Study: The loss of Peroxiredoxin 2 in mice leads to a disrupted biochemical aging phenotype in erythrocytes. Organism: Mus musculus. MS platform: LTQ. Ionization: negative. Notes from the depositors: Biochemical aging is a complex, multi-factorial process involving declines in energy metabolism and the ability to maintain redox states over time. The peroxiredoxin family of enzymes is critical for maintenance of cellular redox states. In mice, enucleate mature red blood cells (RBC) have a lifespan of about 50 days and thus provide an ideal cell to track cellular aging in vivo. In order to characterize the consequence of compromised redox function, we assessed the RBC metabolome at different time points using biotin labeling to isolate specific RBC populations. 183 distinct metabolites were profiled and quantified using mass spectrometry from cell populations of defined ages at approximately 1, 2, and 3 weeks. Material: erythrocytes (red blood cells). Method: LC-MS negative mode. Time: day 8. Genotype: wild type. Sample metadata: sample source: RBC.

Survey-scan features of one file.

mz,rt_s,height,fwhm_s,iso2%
193.1,111,7.6e3,2,-
341.2,111,1.3e3,3,-
246.9,111,1.3e3,4,-
266.5,111,1.2e3,8,-
251.0,111,1.2e3,3,-
222.3,112,1.6e3,5,-
570.3,112,1.5e3,2,-
192.1,112,1.2e3,11,-
206.4,113,1.2e3,5,-
345.0,113,1.3e4,2,4
233.1,113,6.7e3,3,-
205.0,113,2.2e3,4,-
268.1,113,2.1e3,2,-
272.1,113,1.7e3,3,-
239.1,113,1.6e3,3,-
271.3,113,1.3e3,5,-
578.0,113,1.1e3,4,-
540.5,113,1.1e3,2,-
367.3,114,6.3e3,2,-
256.2,114,4.9e3,4,-
170.3,114,4.1e3,3,-
344.1,114,3.7e3,2,-
562.2,114,2.7e3,2,-
232.1,114,1.9e3,3,-
208.1,114,1.9e3,2,-
363.0,114,1.2e3,5,-
258.2,114,9.8e2,4,-
359.2,114,1.2e3,3,-
244.2,114,1.1e3,8,-
301.1,114,1.1e3,2,-
267.2,114,1.1e3,5,-
299.2,115,1.2e3,4,-
528.9,115,6.0e3,2,-
518.9,116,1.7e3,2,-
443.0,116,1.3e3,4,-
377.2,116,1.9e3,2,-
478.8,116,1.5e3,2,-
295.2,116,3.0e3,2,-
280.6,116,9.7e2,3,-
223.0,117,3.7e3,2,-
220.2,117,1.7e3,4,-
221.1,117,1.6e3,4,-
441.2,117,1.1e3,2,-
266.1,118,1.0e3,2,-
528.8,118,4.1e3,2,15
264.2,118,1.4e3,3,-
178.1,119,6.8e3,2,-
242.5,119,1.2e3,3,-
636.3,119,9.7e2,4,-
202.5,120,9.7e2,5,-
156.3,120,1.8e3,4,-
110.3,121,9.8e2,4,-
297.2,121,2.3e3,2,-
251.0,121,1.4e3,12,-
266.4,121,1.0e3,5,-
329.6,122,1.3e3,3,-
443.1,123,6.1e3,4,18
328.8,123,1.0e3,4,-
427.3,124,1.1e3,4,-
265.2,124,1.1e3,4,-
465.1,125,1.5e3,2,-
138.1,125,5.2e3,3,-
156.5,126,1.8e3,5,-
250.6,126,1.6e3,5,-
328.3,126,1.1e3,16,-
228.2,127,2.0e3,9,-
758.2,127,1.6e3,2,-
222.0,127,2.8e3,5,-
485.3,128,1.1e3,2,-
204.3,128,1.0e3,3,-
253.4,128,6.5e3,4,-
439.3,128,5.1e3,4,6
311.3,128,9.6e2,3,-
268.9,129,4.9e3,3,-
292.0,129,4.7e3,4,-
939.1,129,2.8e3,3,-
267.9,129,2.4e3,2,-
275.0,129,1.5e3,3,-
341.0,129,1.2e3,3,-
285.3,129,1.2e3,2,-
216.3,129,1.1e3,2,-
308.2,129,1.0e3,3,-
664.5,129,1.0e3,2,-
286.3,129,9.5e2,2,-
269.5,129,8.1e3,3,-
624.2,129,3.8e3,2,-
225.3,129,3.6e3,2,-
835.1,129,2.9e3,2,-
224.2,129,1.9e3,3,-
244.2,129,1.7e3,4,-
240.4,129,1.7e3,2,-
307.1,129,1.6e3,3,-
834.0,129,1.6e3,3,-
291.1,129,1.4e3,9,-
455.1,129,1.2e3,2,-
647.9,130,2.6e3,3,27
478.2,130,2.0e3,3,-
307.9,130,9.5e2,3,-
339.2,130,3.7e3,2,-
306.1,130,1.6e3,7,-
144.3,132,3.7e3,3,-
170.3,132,2.1e3,5,-
293.1,132,1.1e3,7,-
417.3,134,2.0e3,2,-
381.2,134,1.3e3,3,21
311.1,134,1.1e3,2,-
192.1,134,6.1e3,2,-
267.0,135,1.5e3,8,-
218.2,135,1.1e3,11,-
784.1,135,3.0e3,2,-
120.3,135,2.9e3,6,-
191.1,136,3.2e3,2,-
363.2,136,1.1e3,3,-
265.1,137,9.6e2,6,-
312.9,138,1.1e3,4,-
328.6,138,1.2e3,4,-
242.5,138,1.4e3,3,-
417.3,138,1.2e3,2,-
282.3,138,9.5e2,19,-
306.2,140,1.1e3,3,-
391.1,140,3.7e3,2,-
418.4,140,9.6e2,6,-
383.2,142,3.8e3,2,-
270.2,142,2.4e3,2,-
328.1,143,1.1e3,2,-
372.7,144,1.2e3,8,-
250.7,144,2.4e3,5,-
484.9,144,1.3e3,4,-
264.5,144,1.1e3,3,-
295.1,144,1.0e3,3,-
434.2,144,1.0e3,3,-
231.1,145,2.0e3,3,-
573.5,145,9.5e2,2,-
204.2,145,1.2e3,5,-
259.0,145,1.1e3,15,-
250.2,146,1.7e3,4,-
476.1,146,1.3e3,3,-
268.1,146,1.0e3,6,-
206.1,147,3.9e3,2,-
238.0,147,3.3e3,2,-
210.1,147,1.8e3,2,-
239.1,147,1.7e3,3,-
144.3,148,3.7e3,17,-
603.1,148,1.4e3,2,-
278.4,148,1.1e3,3,-
558.8,148,1.3e4,3,-
279.2,148,5.6e3,3,-
560.9,148,5.4e3,3,-
280.2,148,2.4e3,3,-
417.3,148,1.9e3,2,-
176.2,148,1.8e3,19,-
247.3,148,1.0e3,2,-
580.9,149,1.8e3,4,-
306.1,149,1.2e3,8,-
583.0,149,1.1e3,3,-
246.1,149,1.5e3,5,-
328.5,149,1.2e3,6,-
126.2,150,7.7e3,3,-
272.2,150,1.9e3,3,-
315.7,150,1.7e3,3,-
316.6,151,1.9e3,22,-
266.6,151,1.2e3,15,-
298.2,151,1.1e3,3,-
350.3,151,1.0e3,3,-
237.1,151,1.7e3,7,-
427.3,152,4.1e3,2,11
313.0,152,1.2e3,2,-
356.5,152,1.4e3,3,-
333.5,152,1.2e3,8,-
148.2,153,3.1e3,3,-
330.6,153,1.4e3,19,-
440.4,155,1.1e3,5,-
356.8,156,1.9e3,3,-
357.2,156,1.4e3,3,-
366.6,156,1.1e3,3,-
258.4,156,1.1e3,4,-
330.4,156,1.6e3,3,-
350.5,157,1.3e3,15,-
240.1,157,1.0e3,5,-
267.0,158,1.6e3,7,-
272.6,158,1.1e3,6,-
363.1,158,1.0e3,7,-
389.1,158,2.9e3,2,-
314.2,159,1.0e3,4,-
194.2,159,2.2e3,4,-
312.6,160,1.7e3,30,-
236.2,160,1.3e3,2,-
439.1,160,1.2e3,3,-
266.6,160,9.7e2,4,-
291.0,160,9.6e2,3,-
225.1,160,2.2e3,3,-
260.5,160,1.3e3,3,-
300.8,160,1.2e3,5,-
226.2,160,1.1e3,16,-
264.3,160,1.0e3,6,-
273.0,160,9.5e2,4,-
389.0,161,1.2e3,2,-
471.3,161,3.6e3,2,-
418.4,162,1.3e3,4,-
345.1,162,9.6e2,2,-
